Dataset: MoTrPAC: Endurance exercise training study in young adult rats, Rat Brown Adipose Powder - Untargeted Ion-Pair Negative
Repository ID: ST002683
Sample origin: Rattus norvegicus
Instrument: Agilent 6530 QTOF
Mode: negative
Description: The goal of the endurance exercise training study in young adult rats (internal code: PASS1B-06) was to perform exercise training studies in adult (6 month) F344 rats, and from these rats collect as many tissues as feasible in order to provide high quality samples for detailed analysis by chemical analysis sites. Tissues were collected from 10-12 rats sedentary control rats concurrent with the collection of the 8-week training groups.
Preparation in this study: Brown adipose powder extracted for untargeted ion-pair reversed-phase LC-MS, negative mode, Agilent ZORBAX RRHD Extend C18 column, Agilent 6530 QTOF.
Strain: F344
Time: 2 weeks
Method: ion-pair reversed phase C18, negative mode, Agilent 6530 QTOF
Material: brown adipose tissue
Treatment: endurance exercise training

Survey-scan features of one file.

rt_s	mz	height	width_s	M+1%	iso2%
360	1017.962	3.5e3	4	-	-
360	422.209	3.4e3	4	-	-
360	448.817	3.3e3	5	-	-
360	860.708	3.0e3	5	-	-
360	980.667	3.0e3	6	-	-
360	384.253	2.4e3	4	-	-
360	764.730	2.3e3	6	-	-
360	956.679	2.2e3	8	-	-
360	862.706	2.1e3	6	-	-
361	434.865	6.6e3	9	-	-
361	388.065	5.0e3	6	-	-
361	346.297	4.6e3	5	-	-
361	664.756	3.8e3	5	-	-
361	962.696	3.7e3	6	-	-
361	882.691	3.7e3	5	-	-
361	848.753	3.4e3	5	-	-
361	322.828	3.2e3	5	-	-
361	316.831	2.4e3	3	-	-
361	330.873	2.4e3	13	-	-
361	320.827	2.1e3	3	-	-
362	646.785	7.1e3	7	-	-
362	611.145	3.8e3	25	-	-
362	290.089	2.1e3	4	-	-
363	652.800	5.1e3	6	-	-
363	750.777	5.0e3	7	-	-
364	456.011	8.1e3	13	32	65
364	137.892	7.4e3	12	-	-
364	864.719	5.8e3	7	-	-
364	957.969	4.6e3	18	-	-
364	554.822	4.3e3	6	-	-
364	548.808	4.3e3	6	-	-
364	766.741	4.2e3	6	-	-
364	336.888	3.3e3	13	-	-
364	668.765	2.6e3	8	-	-
364	984.676	2.3e3	6	-	-
364	270.797	2.2e3	12	-	-
364	886.699	2.1e3	4	-	-
365	132.901	7.6e3	12	-	-
366	403.944	2.2e3	10	-	-
367	399.948	9.6e3	11	36	90
368	70.947	9.4e3	17	-	-
369	153.869	5.4e3	12	-	-
369	155.866	4.2e3	12	-	-
370	438.942	3.1e3	10	38	-
371	472.007	2.4e3	10	35	56
372	72.944	7.9e3	14	-	-
372	99.926	3.1e3	14	-	-
372	92.928	2.2e3	5	-	-
373	436.943	4.9e3	13	29	-
373	956.975	3.3e3	19	-	-
376	1061.092	6.0e3	5	31	-
376	78.960	4.6e3	6	-	-
376	199.002	3.1e3	5	-	-
376	736.987	2.4e3	5	-	-
376	592.976	2.1e3	7	-	-
377	96.970	1.0e4	6	-	-
377	639.011	9.0e3	6	24	-
377	316.981	7.1e3	7	-	-
377	823.046	6.2e3	5	18	-
377	921.022	5.8e3	6	28	13
377	660.993	5.0e3	6	14	-
377	1083.074	4.1e3	6	37	-
377	654.977	3.7e3	6	-	-
377	598.992	3.6e3	6	-	-
377	779.082	3.6e3	5	23	-
377	525.072	3.0e3	5	-	-
377	817.030	3.0e3	6	29	-
377	557.003	2.5e3	5	-	-
377	936.988	2.2e3	6	-	-
377	915.006	2.1e3	5	-	-
378	378.981	7.6e3	8	8	-
378	116.929	6.6e3	5	-	-
378	341.024	5.6e3	5	-	-
378	299.007	5.3e3	5	-	-
378	758.970	4.2e3	6	18	-
378	59.015	3.8e3	7	-	-
378	476.958	3.0e3	9	-	-
378	160.962	2.9e3	5	-	-
378	318.978	2.6e3	6	-	-
378	943.004	2.6e3	5	-	-
378	374.992	2.6e3	6	-	-
378	281.004	2.4e3	4	-	-
378	236.948	2.4e3	5	-	-
378	346.296	2.1e3	6	-	-
378	774.937	2.1e3	6	-	-
379	381.008	3.4e3	5	-	-
379	439.095	3.0e3	5	-	-
379	141.017	3.0e3	5	-	-
379	130.945	2.5e3	6	-	-
379	498.938	2.2e3	8	-	-
380	171.027	4.0e3	3	-	-
381	231.968	2.1e3	9	-	-
382	310.045	3.1e3	8	-	-
382	308.038	2.2e3	7	-	-
384	1010.027	9.6e3	7	25	-
385	406.317	5.6e3	8	23	-
385	128.036	4.9e3	7	-	-
385	477.032	3.2e3	9	-	-
385	204.048	2.1e3	9	-	-
386	325.007	3.9e3	9	-	-
386	392.047	2.1e3	6	-	-
387	277.024	9.8e3	11	14	-
387	346.990	7.6e3	6	-	-
387	389.038	7.2e3	7	23	-
387	425.066	6.1e3	7	-	-
387	483.047	5.5e3	9	18	-
387	531.061	5.1e3	6	21	-
387	437.021	4.3e3	6	21	-
387	240.049	3.3e3	5	-	-
387	501.051	3.3e3	5	-	-
387	348.985	3.0e3	6	-	-
387	459.004	2.6e3	5	32	-
387	365.043	2.6e3	7	-	-
387	422.058	2.3e3	9	-	-
387	266.958	2.2e3	14	-	-
388	247.014	1.0e4	9	15	-
388	359.027	8.7e3	6	-	-
388	426.993	6.2e3	6	-	-
388	171.028	5.8e3	9	-	-
388	314.980	4.3e3	7	-	-
388	441.030	3.6e3	7	-	-
388	428.995	3.4e3	5	37	-
388	320.997	3.0e3	9	-	-
388	448.978	2.8e3	6	32	-
388	471.040	2.7e3	4	-	-
388	342.979	2.7e3	7	-	-
388	433.010	2.6e3	5	-	-
388	405.002	2.5e3	9	-	-
388	401.014	2.5e3	4	-	-
388	395.055	2.4e3	8	-	-
388	283.041	2.2e3	5	-	-
388	431.020	2.2e3	6	-	-
389	329.017	9.2e3	9	-	-
389	204.965	6.4e3	10	-	-
389	411.020	5.5e3	9	-	-
389	336.963	4.0e3	7	-	-
389	318.976	3.3e3	17	-	-
389	208.984	2.9e3	7	-	-
389	444.961	2.7e3	11	-	-
389	396.984	2.5e3	8	-	-
389	354.936	2.3e3	6	-	-
389	493.023	2.2e3	12	-	-
389	466.946	2.1e3	5	-	-
390	146.983	4.6e3	13	-	-
390	418.965	3.7e3	5	-	-
390	111.020	3.2e3	5	-	-
390	206.961	2.7e3	13	-	-
390	312.969	2.7e3	11	-	-
390	335.032	2.6e3	8	-	-
391	306.952	6.1e3	8	-	-
391	388.956	5.7e3	9	-	-
391	453.009	4.4e3	8	-	-
391	368.971	3.5e3	11	-	-
391	287.051	3.4e3	5	-	-
391	450.976	3.2e3	7	-	-
391	470.958	2.7e3	9	-	-
392	229.012	5.1e3	6	-	-
392	440.956	4.1e3	11	-	-
392	392.966	4.0e3	16	-	-
392	286.969	4.0e3	9	-	-
392	264.904	3.7e3	8	-	-
392	348.972	3.0e3	7	-	-
392	535.010	2.7e3	13	-	-
392	176.988	2.5e3	13	-	-
392	393.016	2.3e3	12	-	-
392	458.921	2.3e3	7	-	-
392	288.962	2.3e3	11	-	-
392	511.022	2.2e3	11	-	-
392	296.901	2.1e3	9	-	-
393	340.995	7.7e3	13	-	-
393	498.987	5.4e3	12	-	-
393	374.991	5.3e3	15	-	-
393	387.024	4.7e3	12	-	-
393	463.013	4.6e3	11	-	-
393	305.024	4.4e3	14	-	-
393	516.956	3.5e3	13	-	-
393	474.966	3.1e3	15	-	-
393	334.978	2.9e3	14	-	-
393	160.963	2.5e3	14	-	-
393	376.922	2.4e3	8	-	-
394	276.941	9.9e3	12	-	-
394	316.979	7.7e3	17	-	-
394	236.971	5.9e3	18	-	-
394	400.976	3.8e3	10	-	-
394	311.015	3.4e3	6	-	-
394	100.934	3.4e3	16	-	-
394	436.941	2.8e3	15	-	-
394	408.991	2.7e3	13	-	-
394	490.990	2.5e3	11	-	-
394	456.997	2.4e3	9	-	-
394	212.914	2.3e3	10	-	-
395	282.958	5.1e3	13	-	-
395	385.001	5.0e3	7	-	-
395	445.011	3.9e3	9	-	-
395	416.981	3.6e3	10	-	-
395	236.948	2.9e3	10	-	-
395	498.935	2.7e3	11	-	-
395	194.940	2.6e3	17	-	-
395	377.056	2.5e3	6	-	-
395	191.020	2.2e3	15	-	-
396	378.980	7.1e3	16	-	-
396	547.054	6.3e3	6	-	-
396	541.034	6.3e3	8	-	-
396	200.955	6.0e3	9	-	-
396	438.993	5.3e3	12	-	-
396	132.924	5.0e3	17	-	-
396	531.093	4.9e3	4	-	-
396	363.013	4.5e3	9	-	-
396	281.005	4.3e3	8	-	-
396	287.025	3.6e3	8	-	-
396	476.954	3.4e3	18	-	-
396	549.061	3.1e3	7	-	-
396	555.084	2.5e3	6	-	-
396	190.975	2.3e3	5	-	-
396	489.039	2.2e3	11	-	-
397	519.052	8.7e3	7	16	-
397	364.966	5.3e3	9	-	-
397	491.112	4.6e3	5	-	-
397	505.140	4.4e3	5	-	-
397	283.068	4.3e3	6	-	-
397	553.070	2.6e3	4	-	-
397	605.047	2.6e3	5	-	-
397	460.979	2.6e3	10	-	-
397	589.079	2.5e3	6	-	-
397	451.029	2.5e3	6	-	-
397	469.009	2.4e3	9	-	-
397	321.013	2.4e3	8	-	-
397	527.010	2.3e3	9	-	-
397	645.027	2.3e3	5	-	-
397	507.077	2.1e3	7	-	-
398	485.092	7.9e3	6	37	57
398	429.154	6.6e3	5	-	-
398	323.041	6.2e3	7	-	-
398	367.087	5.6e3	7	-	-
398	346.296	5.0e3	17	27	-
398	117.929	4.6e3	12	-	-
398	99.926	4.6e3	16	-	-
398	92.929	4.6e3	7	-	-
398	431.149	4.3e3	5	-	-
398	407.172	4.0e3	5	-	-
398	661.001	3.5e3	5	-	-
398	301.056	3.4e3	5	-	-
398	507.135	2.8e3	6	-	-
398	503.010	2.7e3	6	-	-
398	405.041	2.6e3	7	-	-
398	369.083	2.5e3	5	-	-
398	481.027	2.5e3	4	-	-
398	409.167	2.5e3	5	-	-
398	589.137	2.4e3	4	-	-
398	116.051	2.3e3	5	-	-
398	527.073	2.3e3	7	-	-
398	583.059	2.3e3	6	-	-
398	391.081	2.3e3	6	-	-
398	382.991	2.3e3	9	-	-
398	627.038	2.2e3	10	-	-
398	94.926	2.1e3	12	-	-
399	379.044	4.7e3	8	-	-
399	261.039	4.4e3	6	-	-
399	399.026	4.1e3	7	-	-
399	461.047	3.9e3	7	-	-
399	307.067	3.9e3	6	-	-
399	263.036	3.8e3	6	-	-
399	449.091	3.5e3	5	-	-
399	225.065	3.3e3	5	-	-
399	315.096	2.9e3	6	-	-
399	483.025	2.9e3	6	-	-
399	343.000	2.7e3	4	-	-
399	383.047	2.4e3	4	-	-
399	442.992	2.4e3	4	-	-
399	587.143	2.3e3	5	-	-
399	223.020	2.3e3	15	-	-
400	423.001	1.1e4	16	-	-
400	381.009	1.0e4	14	-	-
400	341.023	8.0e3	17	-	-
400	398.981	6.4e3	16	-	-
400	505.001	5.5e3	15	-	-
400	480.983	4.6e3	14	-	-
400	249.055	3.6e3	4	-	-
400	587.005	3.3e3	9	-	-
400	218.007	2.5e3	14	-	-
400	522.968	2.5e3	8	-	-
400	368.154	2.3e3	12	-	-
400	540.972	2.2e3	13	-	-
401	300.040	3.7e3	14	-	-
401	115.921	3.3e3	9	-	-
401	598.963	2.5e3	7	-	-
401	459.038	2.1e3	6	-	-
402	356.996	9.9e3	6	-	-
402	432.984	7.9e3	5	-	-
402	397.079	4.7e3	4	-	-
402	410.924	3.9e3	6	-	-
402	392.929	2.7e3	4	-	-
402	421.068	2.7e3	4	-	-
403	274.992	8.6e3	12	-	-
403	335.013	7.0e3	11	-	-
403	290.966	6.9e3	11	-	-
403	408.967	4.9e3	9	-	-
403	283.021	3.9e3	9	-	-
403	678.956	3.8e3	9	-	-
403	647.014	3.7e3	4	-	-
403	447.006	3.4e3	11	-	-
403	500.930	2.5e3	7	-	-
403	310.925	2.4e3	10	-	-
403	888.920	2.4e3	4	-	-
403	324.939	2.1e3	4	-	-
404	656.974	7.7e3	8	16	-
404	580.983	5.1e3	12	-	-
404	1038.951	4.7e3	8	34	-
404	819.028	4.6e3	6	-	-
404	272.955	3.3e3	7	-	-
404	437.057	3.2e3	6	-	-
404	1044.966	3.1e3	8	-	-
404	463.979	2.9e3	8	-	-
404	496.918	2.9e3	9	-	-
404	366.954	2.9e3	8	-	-
404	308.930	2.9e3	11	-	-
404	594.934	2.9e3	7	-	-
404	1013.023	2.5e3	7	-	-
404	786.933	2.1e3	10	-	-
404	1152.940	2.1e3	5	-	-
405	286.949	1.1e4	8	-	-
405	746.980	1.0e4	8	20	-
405	574.965	8.6e3	8	-	-
405	828.990	8.3e3	6	-	-
405	1108.980	6.5e3	4	-	-
405	991.042	6.2e3	5	-	-
405	464.926	5.4e3	9	-	-
405	797.047	5.3e3	5	-	-
405	288.944	5.2e3	8	-	-
405	592.939	5.2e3	8	-	-
405	1130.960	5.1e3	5	-	-
405	844.955	4.6e3	8	-	-
405	744.971	4.2e3	4	-	-
405	1185.036	4.1e3	4	-	-
405	1110.987	3.9e3	5	-	-
405	178.885	3.8e3	10	-	-
405	768.961	3.7e3	8	-	-
405	1179.019	3.1e3	4	-	-
405	570.283	3.0e3	6	-	-
405	294.937	2.9e3	8	-	-
405	1034.950	2.8e3	4	-	-
405	938.966	2.7e3	4	-	-
405	916.994	2.5e3	5	-	-
405	985.023	2.4e3	4	-	-
405	1128.959	2.1e3	6	-	-
406	742.968	9.1e3	5	-	-
406	1075.040	8.6e3	4	22	-
406	1069.024	7.4e3	4	-	-
406	1016.971	6.6e3	5	31	25
406	250.974	6.0e3	5	-	-
406	1022.986	5.8e3	7	-	-
406	764.950	5.5e3	6	-	-
406	914.982	5.3e3	4	-	-
406	400.937	5.2e3	7	-	-
406	470.902	5.1e3	6	-	-
406	1119.003	5.0e3	7	35	-
406	572.956	4.9e3	10	-	-
406	936.965	4.7e3	5	-	-
406	822.972	4.7e3	6	-	-
406	468.903	4.6e3	6	-	-
406	467.903	4.1e3	5	-	-
406	458.962	3.9e3	4	-	-
406	1194.998	3.9e3	6	-	-
406	650.959	3.8e3	5	-	-
406	1188.984	3.4e3	4	-	-
406	1001.003	3.1e3	5	-	-
406	534.188	3.0e3	7	-	-
406	994.989	2.9e3	5	-	-
406	469.903	2.8e3	5	-	-
406	1132.960	2.7e3	5	-	-
406	666.060	2.4e3	4	-	-
406	494.045	2.3e3	10	-	-
407	328.997	1.1e4	9	-	-
407	940.975	7.6e3	7	28	-
407	420.924	6.5e3	8	-	-
407	752.995	6.4e3	9	22	-
407	1134.970	4.1e3	8	-	-
407	422.921	2.8e3	9	-	-
407	226.927	2.8e3	10	-	-
407	668.933	2.3e3	5	-	-
407	1105.002	2.2e3	4	-	-
407	368.951	2.1e3	4	-	-
407	766.950	2.1e3	4	-	-
408	502.990	7.5e3	6	-	-
408	341.008	4.4e3	4	-	-
408	850.971	4.0e3	8	-	-
408	946.992	3.9e3	8	-	-
408	478.947	3.8e3	10	-	-
409	506.999	1.0e4	5	-	-
409	611.043	6.4e3	5	-	-
409	524.971	5.2e3	8	-	-
409	332.972	5.1e3	5	-	-
409	422.959	2.5e3	11	-	-
410	261.030	1.0e4	8	-	-
410	373.023	9.5e3	6	-	-
410	379.039	9.4e3	6	-	-
410	263.007	8.4e3	5	-	-
410	352.958	6.2e3	5	-	-
410	218.982	6.1e3	7	-	-
410	457.003	5.9e3	4	-	-
